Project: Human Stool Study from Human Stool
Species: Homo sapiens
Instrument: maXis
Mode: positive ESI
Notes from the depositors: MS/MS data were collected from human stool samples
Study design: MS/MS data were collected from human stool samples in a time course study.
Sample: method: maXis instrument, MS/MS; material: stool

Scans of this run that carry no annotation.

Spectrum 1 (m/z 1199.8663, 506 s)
strong (>30%): 415.2825
medium (5-30%): 416.2849 807.5752 433.2931 413.2671 808.5742
weak (<5%): 414.2738 417.2889 434.2929 155.0705 809.5725 173.0814 413.3219 805.5518 133.0858

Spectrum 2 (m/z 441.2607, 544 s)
strong (>30%): 155.0103
medium (5-30%): 98.9847 249.1438 165.0914 173.0143 147.1188 159.1136 164.9431 425.3784 149.0979 156.0153 142.9362 124.0493 107.0882 171.1165 192.9555 220.1108 243.2088 74.0579 121.0720 186.1365 327.1720 348.2985 183.1115 385.0910 175.1228 177.1572 251.2440 320.1594 284.9323 73.9605 211.1128 247.0804 255.2138 272.1542 294.3091

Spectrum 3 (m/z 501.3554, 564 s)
strong (>30%): 501.3499 499.3804
medium (5-30%): 482.2612 318.2452 126.1011 307.1837 221.0969 184.0138 339.3022 229.1662 369.2260 382.2100 157.1242 240.9388 252.0923 385.4579 175.1495 221.0644 282.1075 299.0717 469.2730 62.0378 106.0575 283.0130 327.2476 282.2795 433.2436 176.9944 121.0304 154.0449 434.3034 314.2790 338.2680 359.0983 145.0878 201.1704

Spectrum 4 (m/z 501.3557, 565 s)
strong (>30%): 501.3508 499.3762
medium (5-30%): 202.0199 459.2508 498.3497 210.0110 126.9485 201.1704 433.1692 214.0486 338.1935 397.2149 492.1506 212.1659 271.0143 341.1756 339.2713 199.1372 226.1740 344.2298 285.0028 432.9582 217.1600 411.3387 146.9927 356.2450 252.2678 392.0893 484.1401 144.0816 230.0860 243.1376 323.2176 326.2595 343.2003 355.3414

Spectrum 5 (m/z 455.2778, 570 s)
strong (>30%): 155.0113 98.9859
medium (5-30%): 285.2433 173.0195 165.0914 215.1812 271.2039 217.2037 331.2235 262.9142 156.0165 453.3025 171.1021 271.9179 229.0388 283.1265 371.0958 170.9994 146.9106 203.1826 225.1824 258.1658 280.1642 389.7858 133.1086 192.0016 123.1299 216.1650 297.8592 298.1615 299.2614 151.0765 378.2020 379.2334 381.1534 157.0145

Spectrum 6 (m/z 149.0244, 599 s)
strong (>30%): 149.0245
medium (5-30%): 121.0265 121.0436 133.0652 133.9609 106.0699 105.0691

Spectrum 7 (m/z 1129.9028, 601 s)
strong (>30%): 359.2950
medium (5-30%): 360.2989 341.2848 323.2728
weak (<5%): 342.2870 195.1394 169.1224 245.2266 163.1478 361.3024 177.1644 263.2001 205.1942 149.1322 209.1543 223.1700 249.1850 237.1840 235.1699 181.1222 191.1800 357.2793 137.1342 699.5775 205.1598 135.1186 151.1474 324.2771 231.2124 189.1636 150.1368 109.1014 151.1108 219.1743 277.2175 123.1184

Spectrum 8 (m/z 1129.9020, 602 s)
strong (>30%): 359.2957
medium (5-30%): 360.2991 341.2842 249.1850 209.1542 323.2729 361.2986 163.1501 263.2018
weak (<5%): 149.1342 195.1368 342.2871 223.1671 169.1224 205.1952 245.2296 177.1659 151.1488 237.1850 191.1806 181.1223 151.1140 235.1673 699.5674 219.1726 357.2853 135.1161 167.1041 231.2150 399.2907 259.2063 224.1703 205.1592 189.1651 263.2466 277.2205

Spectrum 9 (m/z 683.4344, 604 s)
strong (>30%): 683.4373
medium (5-30%): 257.1439 376.2549 276.1535 375.2488 359.2991 458.3297 321.2313 380.1614 388.2459 275.2111 319.2151 397.2357 239.1246 354.1588 174.1253 265.2503 181.1241 307.2276 681.3691 355.1845 305.0556 352.1827 481.4764 569.2362 281.8642 309.2516 365.1446
weak (<5%): 188.1490 227.1109 365.9148 102.0674 215.1467 229.2007 465.2677 189.0990

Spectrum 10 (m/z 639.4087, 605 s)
strong (>30%): 639.4095
medium (5-30%): 363.2184 341.2039 319.2241 343.2226 327.2291 275.1516 357.1721 287.1414 254.1229
weak (<5%): 135.1218 164.0893 340.1817 339.0791 336.1420 230.1219 175.1602 248.2237 293.2364 351.2730 421.3654 362.2029 373.2018 375.1974 546.2070 110.1078 140.0612 302.1428 365.1091 149.1310 156.0747 283.2910 195.1242 361.2652 293.1675 400.3194

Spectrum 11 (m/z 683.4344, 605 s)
strong (>30%): 683.4346
medium (5-30%): 375.2444 359.2896 359.2381 399.2781 457.3056 639.6320 433.2584 250.1837 143.9434 181.0973 335.1157 391.1457 165.0904 269.2374 327.2264 357.1727 363.2162 451.7456 277.1353 319.2271
weak (<5%): 312.2529 373.1480 664.4017 307.2243 323.2759 185.0265 251.9900 329.2106 504.1785 539.5193 161.1287 229.1886 409.2857 385.1852 431.7435

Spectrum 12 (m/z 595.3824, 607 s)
strong (>30%): 595.3831 319.2247 301.1410
medium (5-30%): 320.2317 317.2105 318.2123 327.2216 302.1471 321.2451 299.1443 301.1944 121.1029 518.3772 341.2986 204.0855 335.1706 132.9852
weak (<5%): 182.1047 223.9202 243.1183 203.8695 313.2089 308.2330 471.1693 136.0815 200.1375 291.1145 180.1411 279.8391 308.1257 391.2050 339.2258 161.9930 285.1176 293.2115 417.6852

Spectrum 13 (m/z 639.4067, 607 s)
strong (>30%): 639.4104 319.2234
medium (5-30%): 363.2120 341.2091 301.1469 320.2320 345.2405 343.2138 279.1047 317.2146 321.2434 307.2238 318.2113 335.1825 240.1348 353.2691 209.1395 361.1851 637.4628 346.2582 366.2764 438.3651 318.9946 257.1360 187.1471 262.1453 285.2431 323.1904 162.0992 300.1700 335.1233 165.0916 186.0827 318.1112 621.3851 217.0960

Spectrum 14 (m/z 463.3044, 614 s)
strong (>30%): 463.3042
medium (5-30%): 149.0954 111.0437 217.1894 142.0560 201.1626 241.1921 367.3265
weak (<5%): 123.1191 232.0683 208.0741 123.8347 166.9713 307.1629 377.1888 313.1666 316.2097 181.1266 186.0933 191.0007 389.7315 106.9664 173.1321 133.1013 253.1983 275.1175 312.1614 105.0671 228.1034 320.2379 151.1256 175.1049 150.0982 199.0920 237.1221 191.1463

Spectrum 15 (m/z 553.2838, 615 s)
strong (>30%): 553.2819 551.3562
medium (5-30%): 525.2845 509.2512 336.1718 465.2284 447.2094 77.9586 409.2464 551.2596 481.2596 535.2595 155.1114
weak (<5%): 164.1530 165.0967 510.2469 234.1353 121.0941 437.3210 507.2873 527.2899 283.1874 301.1343 469.1219 483.2972 324.2525 145.0282 196.0779 197.7823 382.2456 397.3503 551.5021 257.0562 396.1506 449.1219 146.9689

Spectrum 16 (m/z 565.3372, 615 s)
strong (>30%): 565.3351
medium (5-30%): 562.3969 327.2222 301.1429 345.2436 507.3314 261.1099
weak (<5%): 277.2229 314.1422 319.2274 244.2240 495.2033 201.9836 145.0857 165.1299 534.2690 147.0823 136.0884 339.2528 379.2165 284.0612 109.1069 293.2008 535.2803 541.2617 149.0194 155.1177 209.1193 189.1292 193.1303 449.2611 150.9035 266.1791 383.1711 506.9991 141.0794

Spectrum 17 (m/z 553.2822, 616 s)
strong (>30%): 553.2783 551.3569
medium (5-30%): 509.2463 465.2336 301.1432 327.2335 525.2812 421.2037 371.1884 536.2712 551.2614 142.9340 479.2477 315.2456 430.2331 525.5245 161.0782 451.2783 453.2599 415.2056 507.2762 481.2542 341.2090 214.9601 278.0029 312.1756
weak (<5%): 321.1986 524.2531 267.1572 164.0485 191.0035 212.8204 266.1380 451.1500 461.2416 172.0984

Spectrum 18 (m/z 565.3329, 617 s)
strong (>30%): 565.3342
medium (5-30%): 507.3347 323.2538 142.9364 562.4047 563.3900 301.1450 508.3403 333.1680 163.1155 563.3305 214.1157 375.2166 135.9724 339.2379 297.1467 271.0735 369.0965 563.2666 217.2012 247.2017 411.4964 132.1520 165.1042 181.1214 266.0958 266.1727 532.3682 199.0645 527.2164 471.2723 156.0399 324.2666 523.2502 92.8759 256.9731

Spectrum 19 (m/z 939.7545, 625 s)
strong (>30%): 639.4882 640.4915 357.2325
medium (5-30%): 339.2214 375.2420 641.4937 358.2358
weak (<5%): 376.2448 340.2236 642.4961 643.4866 321.2126 359.2357

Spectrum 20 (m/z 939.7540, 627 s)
strong (>30%): 639.4888 640.4916 357.2315
medium (5-30%): 339.2206 375.2419 641.4936 358.2349
weak (<5%): 340.2242 376.2451 642.4930 321.2106 643.4731 359.2376

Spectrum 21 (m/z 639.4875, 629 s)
strong (>30%): 357.2300 339.2223 375.2439
medium (5-30%): 639.4852 340.2259 321.2094 358.2333 341.2124 323.2556 376.2461 322.2072 337.2658 359.2365 637.4743 361.2229
weak (<5%): 338.2912 338.2667 327.2292 342.2104 109.1006 199.1066 193.1246 292.8178 343.2216 393.2399 487.1543 341.6975 227.1109 337.1793 135.1115 324.2566 248.2507 207.0994 288.1055 357.1276 358.4103

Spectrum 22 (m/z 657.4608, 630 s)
strong (>30%): 355.1936 337.1820 336.1765
medium (5-30%): 339.1847 338.1843 356.1960 359.2564 299.1140 271.0836 357.1976 354.1908 341.1792 185.0114 215.0585 189.0069 373.1932 335.1667 375.1971 170.9958 199.0254 201.0214 238.0643 273.0819 655.4578 289.0939 203.0243 270.0912 340.1830 257.0691 360.2649 174.9900 301.1110 358.1949 256.0765 213.0443 241.0711

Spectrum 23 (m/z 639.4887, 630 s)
strong (>30%): 357.2325 339.2220 375.2440
medium (5-30%): 321.2111 639.4846 340.2281 358.2350 376.2495 323.2563 322.2160 343.2256 380.2399 324.2596 341.2156
weak (<5%): 337.2679 337.1664 355.2085 337.2032 327.2321 357.2897 225.2546 376.2948 606.6919 239.2329 245.1444 143.0482 358.3610 115.9505 142.0656 187.1497 263.2406 361.2284 261.9489 338.1867 135.0839 212.9221

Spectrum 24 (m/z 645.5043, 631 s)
strong (>30%): 345.2374
medium (5-30%): 343.2228 346.2420 321.2451
weak (<5%): 323.2509 247.2446 349.2822 361.2272 344.2224 347.2679 347.2321 363.2062 349.2340 367.1956 347.1892 358.2319 346.1922 503.1616 524.3095 285.2047 119.0510 139.0412 425.1893 149.1286 341.2183 630.4247 263.7148 631.6190 327.2714 333.1830 340.9263 382.2261 299.1994 131.0689 339.2183 399.1762

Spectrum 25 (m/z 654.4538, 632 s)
strong (>30%): 355.1923 337.1824 336.1762
medium (5-30%): 339.1818 354.1916 299.1142 338.1847 356.1960 357.1951 373.1937 238.0644 185.0106 334.1675 371.1859 252.0800 266.0941 351.2535 335.1747 271.0854 541.3190 372.2041 189.0052 353.1907 256.0733 289.0927 253.0847 212.0500 259.0589 270.0988 215.0565 269.1043 323.2564
weak (<5%): 203.0199 280.1148 352.1791 324.2598

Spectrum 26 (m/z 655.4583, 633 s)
strong (>30%): 355.1924 337.1825 336.1768
medium (5-30%): 339.1832 356.1969 338.1854 357.1955 354.1902 299.1142 340.1833 335.1686 271.0874 252.0813 373.1935 238.0639 215.0573 199.0022 199.0277 170.9960 371.1880 189.0061 655.4534 266.0962 359.2572 213.0447 185.0135 203.0225 285.1075 334.1652 353.1862 284.1067 375.2005 167.0346 224.0462 283.1021 323.2550

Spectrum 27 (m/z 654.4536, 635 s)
strong (>30%): 355.1921 337.1819 336.1766 338.1855
medium (5-30%): 354.1906 339.1835 357.1956 356.1955 351.2492 299.1152 353.1882 271.0829 252.0792 373.1911 371.1823 238.0663 352.2545 335.1707 199.0271 213.0443 170.9952 256.0758 189.0054 242.0614 215.0586 199.0026 155.9891 340.1831 174.9933 323.2596 266.0945 289.0943
weak (<5%): 241.0729 185.0107 654.4553 301.1126

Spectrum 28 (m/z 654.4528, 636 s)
strong (>30%): 337.1831 355.1928 336.1763
medium (5-30%): 354.1916 338.1851 356.1977 271.0851 299.1136 339.1826 252.0819 357.1967 185.0102 373.1941 351.2479 335.1699 215.0577 238.0643 289.0926 256.0743 213.0423 199.0262 241.0732 266.0954 375.2030 353.1884 334.1637 251.0699 270.0914 371.1880 210.0308 170.9948 195.0718
weak (<5%): 212.0477 372.2088 284.1032 253.0842

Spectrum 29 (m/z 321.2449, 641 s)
strong (>30%): 321.2404
medium (5-30%): 201.1639 121.0988 139.1063 161.1330 265.2541 155.1450 247.2386 191.1767 287.2438 163.1471 153.1272 217.1076
weak (<5%): 173.1343 213.1647 96.0898 137.1371 305.2473 113.0649 135.1206 169.0533 143.1386 129.9948 97.1014 109.1021 133.1026 219.0862 101.0598 165.0941 287.1551 195.1716 245.1289 283.2042 246.2256 175.1498 227.0961

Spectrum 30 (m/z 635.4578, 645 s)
strong (>30%): 355.2150 337.2090 373.2259
medium (5-30%): 356.2174 338.2136 635.4587 321.2386 374.2307 339.2108 321.2903 322.2470 335.2154 433.3188 329.2360 341.2119
weak (<5%): 354.1682 241.1563 297.1194 327.2318 339.0148 299.1135 335.1225 335.2545 357.2289 356.2918 513.8025 285.1275 429.2073 340.2880 337.1671 187.2368 151.1477 237.2234 323.1902 214.1275 371.1963

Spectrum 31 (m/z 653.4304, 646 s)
strong (>30%): 371.1888 373.1889 353.1766 355.1788
medium (5-30%): 271.0835 372.1904 215.0580 375.1850 653.4288 391.1968 374.1918 354.1823 357.1743 284.0934 352.1737 217.0535 370.1882 299.1151 273.0820 651.4280 350.1538 185.0121 356.1794 289.0962 332.1414 173.0128 189.0063 203.0210 291.0887 351.1606 650.4310 334.1608 321.2430 297.1001 285.0989 257.0687

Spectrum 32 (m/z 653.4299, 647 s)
strong (>30%): 371.1884 373.1868 353.1763 355.1788 271.0840
medium (5-30%): 354.1814 375.1859 215.0589 372.1902 653.4261 374.1912 352.1719 273.0800 370.1932 350.1517 357.1711 391.1974 289.0963 299.1122 651.4245 185.0115 189.0047 351.1596 217.0532 257.0690 356.1822 286.0926 321.2404 243.0540 301.1085 285.0947 173.0097 392.2015 272.0869 376.1886 334.1594

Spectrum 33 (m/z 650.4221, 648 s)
strong (>30%): 371.1877 353.1771 373.1875 372.1906 352.1717
medium (5-30%): 355.1782 370.1913 271.0848 350.1571 215.0580 354.1797 650.4271 321.2432 284.0933 369.1895 391.1988 299.1179 388.1925 351.1604 647.4291 334.1590 335.1631 297.0985 189.0041 255.0732 350.2691 313.1137 285.0963 289.0931 254.0628 273.0792 332.1471 298.1079
weak (<5%): 295.0938 648.4318 330.1267

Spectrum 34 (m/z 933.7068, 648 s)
strong (>30%): 635.4568 636.4601
medium (5-30%): 355.2155 637.4622 337.2057 373.2250 356.2197
weak (<5%): 374.2298 638.4633 343.2231 338.2099 639.4516

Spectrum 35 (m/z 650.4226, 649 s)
strong (>30%): 371.1883 373.1880 353.1778
medium (5-30%): 372.1899 370.1903 352.1753 355.1779 271.0847 215.0577 350.1532 295.0997 354.1773 321.2392 351.1652 299.1141 334.1609 391.1996 650.4243 332.1469 284.0959 367.1832 289.0943 184.0752 350.2622 185.0122 647.4277 369.1912 196.0154 308.1765
weak (<5%): 171.0330 282.0914 565.3271 273.0785 169.0525 257.0719 296.1421

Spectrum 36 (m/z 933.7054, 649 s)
strong (>30%): 635.4568 636.4606
medium (5-30%): 355.2155 637.4619 337.2062 373.2263 356.2196
weak (<5%): 338.2109 636.5902 374.2310 638.4560 639.4497 375.2223 343.2220 636.3315 357.2125

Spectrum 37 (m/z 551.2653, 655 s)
strong (>30%): 551.2656 523.2710
medium (5-30%): 524.2742 495.2756 423.2483 522.2498 451.2491 535.2350 496.2916
weak (<5%): 536.2375 393.2054 435.2224 450.2381 463.2083 464.2200 537.2471 374.2161 435.2532 508.2444 422.2273 449.2372 313.7016 373.1940 341.2493 480.2635 350.1533 452.2656 373.2274 537.3744 479.2427 534.2528 477.2217 509.2418 347.2016 493.2452 253.1351

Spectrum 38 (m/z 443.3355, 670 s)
strong (>30%): 443.3360
medium (5-30%): 313.2640 165.0934 169.0195 173.0148 96.0810 256.0243 240.9698 121.1026 187.0233 309.1623 358.2808 151.1206 205.1248 213.0582 185.0182 203.0129 341.1782 131.0687 146.0928 298.8175 275.2059 112.9964 136.9289 368.2222 133.1111 134.9821 163.1534 435.7546 145.0950 286.1954 149.1324 193.0195 232.0470 173.9992 159.0737

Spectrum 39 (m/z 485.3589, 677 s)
strong (>30%): 485.3591
medium (5-30%): 160.0749 113.0618 198.8511 187.0623 197.1924 277.2142 341.0285 165.1627 358.0612 467.3013 170.9916 207.1773 410.2708 418.2367 214.0368 230.9520 132.0398 145.1069 149.1283 309.1340 367.2422 166.0887 299.2778 302.9651 324.2374 112.9984 155.0060 210.9423 313.2748 314.1484 198.0558 349.1149 349.2895 186.9563 321.2690

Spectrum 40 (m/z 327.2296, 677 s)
strong (>30%): 327.2283
medium (5-30%): 238.8746 267.1611 325.2168 131.0868 259.1152 140.9846 126.9814 176.9825 106.0739 173.1584 124.0935 298.0617 305.8818 157.0992 174.9901 233.2018 227.1404 172.9126 226.8769 255.1025 139.8188 118.9770 186.9916 281.1533 160.1082 241.1640 122.1064 283.1365 285.1703 178.1797 308.2016 268.1616 303.1778
weak (<5%): 215.1725 183.8681
